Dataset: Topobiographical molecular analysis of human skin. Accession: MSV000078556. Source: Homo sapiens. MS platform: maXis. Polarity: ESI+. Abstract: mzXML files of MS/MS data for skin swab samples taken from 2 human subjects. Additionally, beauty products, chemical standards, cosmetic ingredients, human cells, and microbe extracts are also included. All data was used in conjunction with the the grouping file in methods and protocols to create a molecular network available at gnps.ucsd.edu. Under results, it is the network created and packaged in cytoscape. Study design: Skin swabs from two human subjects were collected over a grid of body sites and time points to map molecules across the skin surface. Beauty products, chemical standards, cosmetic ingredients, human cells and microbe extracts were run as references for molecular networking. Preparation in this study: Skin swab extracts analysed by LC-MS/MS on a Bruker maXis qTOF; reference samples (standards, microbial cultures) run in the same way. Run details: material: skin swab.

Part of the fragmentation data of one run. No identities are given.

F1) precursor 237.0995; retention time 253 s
98.066 7
105.032 74
106.043 8
115.074 54
116.078 22
125.091 10
144.978 8
159.122 7
162.909 8
163.074 100
164.077 13
179.144 9
189.040 14
214.111 7

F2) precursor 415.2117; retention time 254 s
97.097 18
125.093 41
135.116 17
143.105 28
171.101 68
189.109 29
190.113 19
227.126 100
233.113 18
259.090 30
260.094 22
261.107 50
357.195 22
397.236 31

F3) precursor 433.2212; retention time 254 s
107.084 3
125.093 3
189.109 10
227.125 47
228.130 7
245.136 100
246.140 8
259.145 3
397.219 24
398.229 4
415.231 54
416.230 9
417.235 4
433.218 3

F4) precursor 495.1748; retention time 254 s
143.105 6
165.085 6
175.111 7
189.059 6
202.033 6
225.186 6
259.092 100
260.093 12
261.108 39
341.161 6
375.671 6
459.278 6
492.319 6
493.313 7

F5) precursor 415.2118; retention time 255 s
125.094 52
166.055 30
171.098 42
189.114 44
195.080 33
227.127 57
245.049 30
259.089 100
261.106 76
296.097 31
310.118 32
397.217 34
413.160 34
413.190 49

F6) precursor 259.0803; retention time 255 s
97.938 62
105.035 68
125.095 65
137.090 62
139.071 100
145.069 76
163.114 73
200.113 65
213.097 85
236.094 68
237.103 71
239.067 65
243.084 68
247.088 65

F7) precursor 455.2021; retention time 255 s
165.103 49
189.119 53
211.136 51
212.098 60
267.117 74
339.184 60
346.133 49
384.711 53
408.142 47
428.098 49
434.067 47
453.163 49
453.225 100
453.269 64

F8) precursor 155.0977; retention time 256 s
93.068 4
95.048 9
95.084 8
99.041 8
106.991 4
107.083 7
109.061 8
109.099 100
110.103 14
111.102 4
119.083 7
125.128 4
137.095 30
148.974 4

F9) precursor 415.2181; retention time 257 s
111.077 7
125.095 26
171.098 29
189.109 22
207.091 7
227.127 100
228.130 14
236.131 7
245.140 7
261.109 14
320.152 7
361.243 9
397.217 35
398.226 12

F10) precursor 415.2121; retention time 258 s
105.031 14
125.095 21
171.099 89
189.109 57
191.068 9
227.126 100
235.128 12
242.150 10
246.138 9
261.107 18
397.221 30
397.279 9
398.224 10
401.208 13

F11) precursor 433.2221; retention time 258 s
107.084 5
125.093 4
171.101 7
189.111 9
227.126 74
228.127 12
245.136 60
246.142 9
311.191 3
397.220 33
398.224 8
415.230 100
416.232 24
417.232 5

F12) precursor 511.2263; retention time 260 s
183.070 10
219.087 32
237.097 40
251.092 10
327.185 21
328.183 12
345.193 16
363.203 100
367.179 10
381.223 14
388.201 11
392.151 10
489.304 17
490.309 15

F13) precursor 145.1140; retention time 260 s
99.079 12
103.074 100
107.045 13
109.100 20
110.102 9
115.073 25
117.089 35
118.093 14
118.881 9
122.015 15
129.021 9
133.083 9

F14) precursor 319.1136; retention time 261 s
107.049 89
108.053 100
109.075 39
150.061 39
160.988 39
186.059 74
209.165 44
220.113 39
233.040 46
247.064 39
248.064 56
263.165 44
273.186 39
317.169 70

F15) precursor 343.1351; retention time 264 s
101.864 6
105.031 52
106.038 11
110.939 6
137.092 7
163.072 100
164.077 13
221.064 6
221.113 6
263.184 6
288.163 6
293.208 12
305.177 8
307.190 8

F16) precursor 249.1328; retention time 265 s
105.033 29
115.115 27
121.068 26
123.046 31
123.117 25
124.990 25
198.111 26
203.085 26
203.142 34
219.135 26
232.071 25
233.219 31
246.929 26
247.127 100

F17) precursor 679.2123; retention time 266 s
105.067 6
132.099 5
147.048 8
241.060 5
253.144 6
257.120 5
337.103 48
338.104 8
365.134 100
366.135 39
433.160 5
525.205 6
549.632 5
623.304 5

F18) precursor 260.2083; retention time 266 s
82.037 19
105.069 17
106.083 100
107.085 14
108.047 14
128.058 14
155.095 15
189.065 14
194.065 14
199.166 59
223.162 14
228.098 15
242.211 26
244.959 16

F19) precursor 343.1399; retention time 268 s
95.053 3
105.032 27
163.073 100
163.100 3
164.076 17
165.085 5
209.116 3
224.110 3
252.155 3
269.159 4
289.184 4
291.197 5
304.171 4
309.199 4

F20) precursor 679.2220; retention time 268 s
131.082 9
133.085 8
209.053 8
211.071 8
238.075 7
337.101 38
338.108 10
365.133 100
366.136 46
367.140 7
394.201 7
434.216 7
444.069 6
677.383 9

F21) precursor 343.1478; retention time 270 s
105.032 39
135.114 7
139.078 4
153.090 5
163.073 100
164.077 16
202.050 6
207.108 5
217.082 5
217.109 5
232.097 5
237.021 5
284.687 5
293.213 5

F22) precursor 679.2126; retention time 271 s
94.075 5
135.121 5
217.074 5
312.071 5
337.103 49
338.106 5
365.134 100
366.135 19
369.178 8
371.378 6
426.015 5
565.967 5
578.030 5
658.375 5

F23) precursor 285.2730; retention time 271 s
99.043 10
105.028 9
117.088 16
149.134 9
185.076 10
191.066 10
215.200 10
219.052 10
229.066 11
240.229 100
241.233 16
244.228 10
267.195 14
283.150 11

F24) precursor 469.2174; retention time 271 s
99.043 34
125.099 36
137.058 29
137.132 27
193.083 32
208.114 40
209.130 29
217.077 34
231.102 38
261.110 100
331.087 31
434.266 29
467.166 44
467.266 82

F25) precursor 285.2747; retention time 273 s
109.102 7
115.073 4
128.115 5
167.099 5
171.122 5
203.145 6
209.062 5
212.140 5
240.232 100
241.235 18
242.231 8
261.063 6
266.098 6
266.140 5

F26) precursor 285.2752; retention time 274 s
97.061 8
111.079 7
152.145 6
167.104 6
200.126 8
209.130 8
213.082 7
238.102 7
240.162 7
240.230 100
241.234 14
260.113 7
265.094 7
268.288 7

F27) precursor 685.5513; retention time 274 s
179.107 9
191.071 10
191.111 9
240.230 100
241.233 19
254.145 9
343.294 97
344.297 27
365.139 14
420.187 9
426.138 9
426.228 10
495.232 12
511.396 9

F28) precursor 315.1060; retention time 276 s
105.032 38
107.084 5
139.003 5
149.058 100
150.061 18
177.088 18
178.101 6
223.022 7
244.172 6
263.198 8
279.184 6
279.225 6
295.181 6
313.158 12

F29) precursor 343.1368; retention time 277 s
105.033 60
106.036 8
117.054 7
163.073 100
164.074 24
215.019 9
240.230 99
241.232 21
242.251 9
249.193 8
254.009 8
278.110 8
304.035 8
340.699 8

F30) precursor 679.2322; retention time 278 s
95.082 6
295.185 6
335.212 9
337.102 65
338.102 12
339.110 7
342.165 6
363.422 6
365.134 100
366.139 32
367.142 11
369.217 5
377.229 7
674.388 7
